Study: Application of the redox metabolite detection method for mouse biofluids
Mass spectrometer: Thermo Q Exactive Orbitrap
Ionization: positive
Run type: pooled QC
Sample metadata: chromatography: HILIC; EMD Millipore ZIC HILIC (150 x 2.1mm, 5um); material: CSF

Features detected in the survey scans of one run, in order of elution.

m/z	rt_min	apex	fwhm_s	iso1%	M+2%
152.071	15.42	1.6e4	14	-	-
256.175	15.42	1.6e4	15	-	-
159.157	15.44	2.4e4	44	-	-
118.050	15.44	2.3e4	29	-	-
182.024	15.44	2.2e4	18	-	-
96.044	15.44	1.8e4	20	-	-
305.268	15.44	1.7e4	14	-	-
188.942	15.44	1.4e4	15	-	-
136.087	15.44	1.4e4	14	-	-
124.076	15.47	2.7e4	39	-	-
159.100	15.47	1.9e4	14	-	-
120.089	15.49	2.7e4	168	-	-
140.107	15.49	2.1e4	17	-	-
154.097	15.49	2.1e4	47	-	-
210.112	15.49	1.9e4	33	-	-
180.044	15.49	1.7e4	20	-	-
326.146	15.49	1.7e4	12	-	-
539.162	15.49	1.7e4	14	-	-
752.513	15.49	1.6e4	11	-	-
126.066	15.52	2.4e4	131	-	-
240.096	15.52	2.3e4	20	-	-
173.117	15.52	2.0e4	24	-	-
201.160	15.52	2.0e4	47	-	-
116.002	15.52	1.9e4	51	-	-
278.247	15.52	1.6e4	12	-	-
418.893	15.55	2.5e4	14	-	-
422.338	15.55	2.3e4	38	-	-
254.175	15.55	2.1e4	97	-	-
312.228	15.55	1.7e4	45	-	-
832.238	15.55	1.3e4	12	-	-
212.164	15.57	2.5e4	36	-	-
189.148	15.57	2.3e4	32	-	-
289.273	15.57	1.5e4	17	-	-
236.164	15.57	1.5e4	21	-	-
438.840	15.60	2.3e4	69	-	-
203.143	15.60	2.1e4	12	-	-
304.936	15.60	1.7e4	23	-	-
121.076	15.62	2.5e4	14	-	-
300.201	15.62	2.1e4	38	-	-
166.086	15.62	2.1e4	11	-	-
156.113	15.62	2.0e4	12	-	-
153.139	15.62	1.9e4	30	-	-
130.123	15.62	1.8e4	20	-	-
577.413	15.62	1.7e4	21	-	-
294.206	15.62	1.6e4	6	-	-
457.157	15.65	2.2e4	83	-	-
354.284	15.65	1.7e4	17	-	-
173.201	15.67	2.5e4	211	-	-
170.925	15.67	1.7e4	15	-	-
165.113	15.67	1.6e4	38	-	-
708.487	15.70	2.2e4	20	-	-
208.133	15.70	1.8e4	42	-	-
292.908	15.70	1.8e4	14	-	-
158.081	15.70	1.7e4	39	-	-
97.076	15.70	1.5e4	11	-	-
362.210	15.72	2.0e4	14	-	-
116.071	15.72	1.8e4	57	-	-
112.076	15.72	1.7e4	11	-	-
227.200	15.72	1.6e4	14	-	-
448.349	15.72	1.5e4	27	-	-
108.081	15.72	1.4e4	11	-	-
142.134	15.75	2.6e4	94	-	-
129.066	15.75	2.0e4	18	-	-
199.133	15.75	1.4e4	14	-	-
125.038	15.77	3.4e4	14	-	-
221.138	15.77	1.7e4	14	-	-
231.159	15.77	1.6e4	21	-	-
165.091	15.80	1.8e4	11	-	-
144.175	15.82	2.3e4	56	-	-
223.096	15.82	2.1e4	21	-	-
115.075	15.82	2.0e4	23	-	-
614.482	15.82	1.9e4	29	-	-
122.071	15.82	1.5e4	11	-	-
153.102	15.85	2.6e4	109	-	-
460.269	15.85	2.4e4	75	-	-
143.082	15.85	2.2e4	53	-	-
294.206	15.85	2.2e4	11	-	-
136.112	15.85	2.1e4	48	-	-
512.415	15.85	1.9e4	35	-	-
193.159	15.85	1.8e4	15	-	-
186.185	15.87	3.0e4	176	-	-
499.204	15.87	2.5e4	39	-	-
184.133	15.87	2.4e4	15	-	-
174.112	15.87	2.4e4	11	-	-
73.076	15.87	2.4e4	57	-	-
180.102	15.87	2.3e4	104	-	-
156.077	15.87	2.1e4	50	-	-
98.096	15.87	1.9e4	24	-	-
254.994	15.87	1.7e4	35	-	-
290.268	15.87	1.7e4	29	-	-
137.071	15.87	1.6e4	30	-	-
154.990	15.90	2.5e4	122	-	-
154.123	15.90	2.5e4	98	-	-
285.200	15.90	2.2e4	36	-	-
273.253	15.90	2.1e4	39	-	-
415.042	15.92	2.0e4	30	-	-
91.054	15.92	1.8e4	18	-	-
170.154	15.92	1.8e4	27	-	-
400.253	15.92	1.6e4	20	-	-
87.044	15.92	1.6e4	21	-	-
99.092	15.92	1.5e4	11	-	-
220.177	15.95	2.4e4	20	-	-
166.046	15.95	2.2e4	195	-	-
173.117	15.95	2.2e4	23	-	-
296.206	15.95	1.4e4	15	-	-
344.227	15.97	2.3e4	36	-	-
686.200	15.97	2.2e4	15	-	-
114.066	15.97	2.0e4	11	-	-
175.112	15.97	1.9e4	23	-	-
275.164	15.97	1.8e4	12	-	-
127.050	15.97	1.6e4	11	-	-
187.144	15.97	1.4e4	20	-	-
394.352	16.00	2.9e4	14	-	-
203.223	16.00	2.6e4	86	-	-
74.114	16.00	2.2e4	32	-	-
186.160	16.00	2.2e4	33	-	-
201.160	16.00	2.1e4	69	-	-
148.060	16.00	2.1e4	30	-	-
305.268	16.00	2.0e4	21	-	-
292.908	16.00	1.7e4	11	-	-
413.884	16.00	1.7e4	11	-	-
152.107	16.00	1.6e4	17	-	-
150.091	16.00	1.6e4	21	-	-
128.082	16.00	1.4e4	9	-	-
112.076	16.02	2.0e4	11	-	-
131.118	16.02	1.6e4	30	-	-
209.165	16.02	1.6e4	26	-	-
199.133	16.02	1.4e4	14	-	-
125.038	16.05	3.6e4	18	-	-
129.066	16.05	2.1e4	26	-	-
453.902	16.05	2.0e4	14	-	-
275.258	16.05	1.6e4	18	-	-
234.134	16.05	1.4e4	14	-	-
166.064	16.07	2.3e4	35	-	-
196.105	16.07	1.9e4	30	-	-
107.085	16.10	1.7e4	8	-	-
261.946	16.10	1.6e4	20	-	-
88.112	16.12	3.1e4	118	-	-
100.039	16.12	2.7e4	107	-	-
89.107	16.12	2.5e4	18	-	-
109.076	16.12	2.4e4	32	-	-
221.138	16.12	2.3e4	15	-	-
375.902	16.12	1.7e4	30	-	-
195.088	16.12	1.6e4	27	-	-
159.100	16.12	1.6e4	29	-	-
227.128	16.15	1.7e4	9	-	-
203.143	16.15	1.7e4	12	-	-
326.280	16.15	1.4e4	9	-	-
220.182	16.17	2.4e4	97	-	-
268.190	16.17	2.1e4	41	-	-
358.979	16.17	1.9e4	14	-	-
832.238	16.17	1.8e4	14	-	-
380.337	16.17	1.8e4	15	-	-
293.174	16.20	2.1e4	17	-	-
172.141	16.20	2.0e4	21	-	-
152.082	16.20	2.0e4	17	-	-
577.413	16.20	1.3e4	14	-	-
126.091	16.22	3.4e4	57	-	-
144.102	16.22	2.5e4	100	-	-
220.177	16.22	2.2e4	42	-	-
121.076	16.22	2.0e4	32	-	-
175.131	16.22	1.9e4	24	-	-
137.046	16.22	1.9e4	66	-	-
452.880	16.25	3.0e4	187	-	-
234.149	16.25	2.4e4	155	-	-
300.923	16.25	2.2e4	24	-	-
189.148	16.25	1.7e4	20	-	-
83.085	16.25	1.7e4	11	-	-
334.873	16.27	2.0e4	11	-	-
256.175	16.27	1.5e4	15	-	-
424.362	16.30	2.3e4	38	-	-
250.994	16.30	1.9e4	35	-	-
182.024	16.30	1.7e4	11	-	-
150.091	16.30	1.6e4	11	-	-
125.038	16.32	2.6e4	11	-	-
153.139	16.32	2.4e4	63	-	-
179.128	16.32	1.6e4	12	-	-
130.933	16.35	3.2e4	271	-	-
278.268	16.35	2.8e4	183	-	-
375.902	16.35	2.7e4	53	-	-
231.159	16.35	2.3e4	29	-	-
413.884	16.35	2.2e4	45	-	-
394.352	16.35	2.0e4	26	-	-
159.065	16.35	2.0e4	33	-	-
187.096	16.35	1.9e4	48	-	-
169.170	16.35	1.9e4	17	-	-
124.076	16.35	1.8e4	54	-	-
539.164	16.35	1.7e4	11	-	-
125.060	16.35	1.6e4	36	-	-
170.925	16.35	1.6e4	12	-	-
445.119	16.37	2.9e4	196	-	-
111.055	16.37	2.6e4	189	-	-
193.122	16.37	2.0e4	26	-	-
247.226	16.40	1.9e4	15	-	-
223.096	16.40	1.8e4	23	-	-
400.305	16.40	1.7e4	21	-	-
157.097	16.40	1.6e4	9	-	-
292.908	16.43	2.0e4	6	-	-
203.143	16.43	1.8e4	12	-	-
107.085	16.43	1.7e4	9	-	-
173.117	16.45	2.2e4	24	-	-
157.170	16.45	2.2e4	23	-	-
300.201	16.45	1.9e4	41	-	-
164.107	16.45	1.9e4	20	-	-
154.948	16.45	1.4e4	14	-	-
125.038	16.48	3.1e4	17	-	-
200.201	16.48	2.8e4	30	-	-
240.096	16.48	1.9e4	23	-	-
453.902	16.48	1.7e4	32	-	-
173.081	16.48	1.5e4	11	-	-
140.082	16.50	2.5e4	199	-	-
435.300	16.50	1.9e4	14	-	-
194.154	16.53	2.6e4	78	-	-
137.096	16.53	1.8e4	57	-	-
143.048	16.53	1.4e4	12	-	-
115.075	16.55	2.8e4	32	-	-
152.118	16.55	2.6e4	166	-	-
305.268	16.55	2.2e4	38	-	-
155.047	16.55	2.0e4	9	-	-
91.054	16.55	2.0e4	12	-	-
96.044	16.55	1.9e4	23	-	-
146.081	16.55	1.7e4	11	-	-
141.066	16.58	1.9e4	29	-	-
145.134	16.58	1.8e4	11	-	-
131.118	16.58	1.7e4	15	-	-
189.122	16.58	1.5e4	17	-	-
183.102	16.60	2.9e4	272	-	-
251.046	16.60	2.8e4	227	-	-
127.050	16.60	2.2e4	18	-	-
163.112	16.60	2.1e4	38	-	-
326.146	16.60	2.0e4	57	-	-
197.154	16.63	2.1e4	98	-	-
180.964	16.63	1.8e4	12	-	-
136.112	16.63	1.7e4	27	-	-
166.086	16.63	1.6e4	12	-	-
193.133	16.63	1.6e4	11	-	-
260.912	16.65	2.5e4	106	-	-
210.112	16.65	2.2e4	75	-	-
247.226	16.65	2.1e4	14	-	-
196.126	16.65	1.9e4	9	-	-
168.113	16.65	1.6e4	14	-	-
103.131	16.68	2.6e4	106	-	-
312.228	16.68	2.4e4	20	-	-
570.456	16.68	2.1e4	78	-	-
409.183	16.68	2.0e4	42	-	-
460.269	16.68	1.9e4	26	-	-
415.042	16.68	1.6e4	14	-	-
164.103	16.68	1.5e4	11	-	-
174.112	16.70	1.9e4	24	-	-
499.205	16.70	1.9e4	12	-	-
114.055	16.70	1.6e4	15	-	-
614.482	16.70	1.4e4	12	-	-
152.082	16.70	1.3e4	9	-	-
79.021	16.73	2.4e4	51	-	-
112.095	16.73	2.1e4	130	-	-
168.150	16.73	2.0e4	14	-	-
468.388	16.73	1.9e4	24	-	-
143.070	16.73	1.3e4	12	-	-
101.107	16.75	2.7e4	210	-	-
202.069	16.75	2.4e4	100	-	-
156.077	16.75	2.1e4	41	-	-
211.952	16.75	1.6e4	17	-	-
187.144	16.75	1.5e4	20	-	-
309.227	16.78	2.0e4	30	-	-
472.339	16.78	1.7e4	29	-	-
394.352	16.80	3.0e4	8	-	-
169.170	16.80	2.2e4	27	-	-
183.138	16.80	2.2e4	136	-	-
136.076	16.80	2.1e4	33	-	-
173.153	16.80	2.0e4	26	-	-
227.200	16.80	1.9e4	14	-	-
417.237	16.80	1.9e4	11	-	-
116.002	16.80	1.8e4	17	-	-
480.234	16.80	1.7e4	17	-	-
181.170	16.80	1.6e4	26	-	-
83.085	16.80	1.5e4	12	-	-
88.112	16.83	2.1e4	33	-	-
148.060	16.83	2.1e4	18	-	-
156.113	16.83	2.0e4	12	-	-
208.133	16.83	1.9e4	20	-	-
109.076	16.83	1.9e4	24	-	-
708.487	16.83	1.8e4	26	-	-
151.075	16.85	2.8e4	11	-	-
167.081	16.85	2.3e4	29	-	-
193.159	16.85	2.0e4	26	-	-
380.337	16.85	1.8e4	24	-	-
150.091	16.85	1.7e4	12	-	-
359.922	16.88	2.2e4	45	-	-
164.107	16.88	1.8e4	33	-	-
375.925	16.88	1.6e4	32	-	-
194.154	16.90	2.6e4	116	-	-
400.883	16.90	2.1e4	20	-	-
550.217	16.90	1.9e4	33	-	-
144.175	16.90	1.9e4	14	-	-
435.300	16.90	1.9e4	20	-	-
116.071	16.90	1.7e4	50	-	-
333.334	16.90	1.4e4	29	-	-
212.164	16.93	2.7e4	163	-	-
74.113	16.93	2.4e4	240	-	-
137.046	16.93	1.8e4	9	-	-
197.117	16.93	1.8e4	14	-	-
195.138	16.93	1.7e4	44	-	-
224.185	16.93	1.6e4	15	-	-
196.105	16.93	1.6e4	11	-	-
143.048	16.93	1.5e4	11	-	-
159.113	16.93	1.3e4	14	-	-
412.850	16.95	1.8e4	20	-	-
256.175	16.95	1.6e4	14	-	-
277.179	16.98	2.4e4	23	-	-
400.856	16.98	2.1e4	26	-	-
152.071	16.98	1.9e4	45	-	-
335.906	16.98	1.9e4	27	-	-
111.117	17.00	2.6e4	152	-	-
121.101	17.00	2.3e4	14	-	-
154.097	17.00	2.3e4	29	-	-
159.100	17.00	2.2e4	24	-	-
146.081	17.00	1.7e4	17	-	-
526.431	17.05	2.6e4	109	-	-
144.102	17.05	2.5e4	86	-	-
73.076	17.05	2.5e4	87	-	-
539.162	17.05	2.4e4	18	-	-
424.362	17.05	2.3e4	21	-	-
300.201	17.05	2.0e4	33	-	-
200.128	17.05	1.9e4	35	-	-
152.107	17.05	1.7e4	20	-	-
195.088	17.05	1.4e4	17	-	-
312.167	17.05	1.4e4	18	-	-
170.925	17.08	1.7e4	12	-	-
152.082	17.08	1.4e4	18	-	-
116.016	17.10	1.9e4	36	-	-
74.080	17.10	1.9e4	20	-	-
294.206	17.10	1.7e4	17	-	-
294.122	17.10	1.6e4	18	-	-
74.101	17.10	1.6e4	11	-	-
140.959	17.10	1.3e4	9	-	-
142.134	17.13	2.0e4	14	-	-
832.239	17.13	2.0e4	35	-	-
275.163	17.13	1.4e4	9	-	-
182.009	17.13	1.3e4	15	-	-
122.060	17.15	2.5e4	187	-	-
126.066	17.15	2.5e4	193	-	-
234.134	17.15	1.6e4	14	-	-
91.054	17.15	1.5e4	29	-	-
247.226	17.18	3.1e4	39	-	-
125.038	17.18	3.1e4	41	-	-
123.092	17.18	2.5e4	201	-	-
217.107	17.18	2.5e4	35	-	-
499.205	17.18	2.1e4	30	-	-
570.456	17.18	2.0e4	32	-	-
231.159	17.18	2.0e4	26	-	-
97.076	17.18	1.6e4	12	-	-
270.278	17.18	1.4e4	12	-	-
193.122	17.20	2.4e4	33	-	-
760.217	17.20	2.3e4	44	-	-
99.055	17.20	2.1e4	9	-	-
87.044	17.20	1.9e4	33	-	-
153.066	17.20	1.6e4	14	-	-
213.148	17.20	1.4e4	14	-	-
166.134	17.20	1.4e4	11	-	-
256.983	17.23	3.8e4	152	-	-
203.143	17.23	2.3e4	75	-	-
195.138	17.23	2.1e4	32	-	-
136.112	17.23	1.9e4	50	-	-
279.180	17.23	1.6e4	21	-	-
708.487	17.23	1.4e4	15	-	-
129.091	17.25	2.0e4	48	-	-
476.198	17.25	1.7e4	12	-	-
139.087	17.28	2.4e4	196	-	-
340.915	17.28	2.1e4	26	-	-
240.096	17.28	2.0e4	62	-	-
197.117	17.28	1.7e4	6	-	-
408.272	17.31	1.8e4	14	-	-
291.252	17.31	1.5e4	11	-	-
143.048	17.31	1.4e4	12	-	-
127.050	17.31	1.4e4	14	-	-
378.900	17.33	3.7e4	143	-	-
334.873	17.33	2.3e4	44	-	-
154.990	17.33	2.2e4	11	-	-
158.081	17.33	2.0e4	21	-	-
137.071	17.33	1.8e4	35	-	-
168.113	17.33	1.4e4	12	-	-
405.299	17.36	2.4e4	119	-	-
115.075	17.36	2.3e4	186	-	-
201.160	17.36	2.2e4	42	-	-
118.050	17.36	2.1e4	42	-	-
122.071	17.36	2.0e4	32	-	-
143.081	17.36	1.8e4	23	-	-
165.091	17.36	1.7e4	23	-	-
337.940	17.38	2.3e4	86	-	-
187.133	17.38	2.2e4	97	-	-
181.170	17.38	1.7e4	12	-	-
210.112	17.38	1.7e4	17	-	-
400.882	17.41	2.5e4	20	-	-
125.038	17.41	2.5e4	9	-	-
148.025	17.41	2.2e4	39	-	-
166.064	17.41	2.2e4	17	-	-
166.086	17.41	1.6e4	20	-	-
230.175	17.43	2.8e4	157	-	-
344.227	17.43	1.8e4	9	-	-
157.097	17.43	1.7e4	38	-	-
